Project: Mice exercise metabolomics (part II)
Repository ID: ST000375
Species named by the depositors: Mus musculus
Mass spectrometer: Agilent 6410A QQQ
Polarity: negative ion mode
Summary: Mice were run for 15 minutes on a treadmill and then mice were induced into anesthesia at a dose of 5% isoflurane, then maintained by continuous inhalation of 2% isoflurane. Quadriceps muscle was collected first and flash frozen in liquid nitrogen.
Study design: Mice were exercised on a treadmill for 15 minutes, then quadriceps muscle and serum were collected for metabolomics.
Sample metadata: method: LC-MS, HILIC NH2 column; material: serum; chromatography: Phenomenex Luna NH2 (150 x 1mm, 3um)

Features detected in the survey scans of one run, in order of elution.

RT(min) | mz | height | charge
26.31 | 230.923 | 1.3e3 | -
26.31 | 143.112 | 8.5e2 | -
26.33 | 193.059 | 1.5e3 | -
26.33 | 519.859 | 7.2e2 | -
26.35 | 395.870 | 9.8e2 | -
26.35 | 352.865 | 9.4e2 | -
26.36 | 310.906 | 2.2e3 | -
26.36 | 332.920 | 1.9e3 | -
26.36 | 433.303 | 7.2e2 | -
26.38 | 272.892 | 1.5e3 | -
26.38 | 325.023 | 1.2e3 | -
26.38 | 209.075 | 1.1e3 | -
26.38 | 518.858 | 1.0e3 | -
26.40 | 290.906 | 8.9e2 | -
26.41 | 395.877 | 1.1e3 | -
26.41 | 199.811 | 9.1e2 | -
26.43 | 440.877 | 2.2e3 | 1
26.45 | 285.107 | 1.6e3 | -
26.45 | 194.911 | 1.2e3 | -
26.45 | 174.065 | 1.1e3 | -
26.45 | 518.855 | 9.4e2 | -
26.45 | 212.936 | 8.2e2 | -
26.45 | 441.877 | 7.4e2 | -
26.46 | 287.917 | 2.1e3 | -
26.46 | 337.906 | 2.1e3 | -
26.46 | 198.962 | 1.1e3 | -
26.46 | 230.924 | 9.4e2 | -
26.48 | 261.066 | 1.9e3 | -
26.48 | 157.128 | 1.4e3 | -
26.48 | 503.277 | 1.1e3 | -
26.48 | 370.878 | 1.0e3 | -
26.48 | 398.867 | 9.3e2 | -
26.48 | 134.900 | 8.6e2 | -
26.50 | 293.897 | 1.1e3 | -
26.50 | 299.825 | 1.1e3 | -
26.50 | 489.277 | 8.1e2 | -
26.51 | 380.913 | 9.9e2 | -
26.53 | 261.062 | 1.8e3 | -
26.53 | 155.953 | 1.8e3 | -
26.53 | 160.849 | 1.4e3 | -
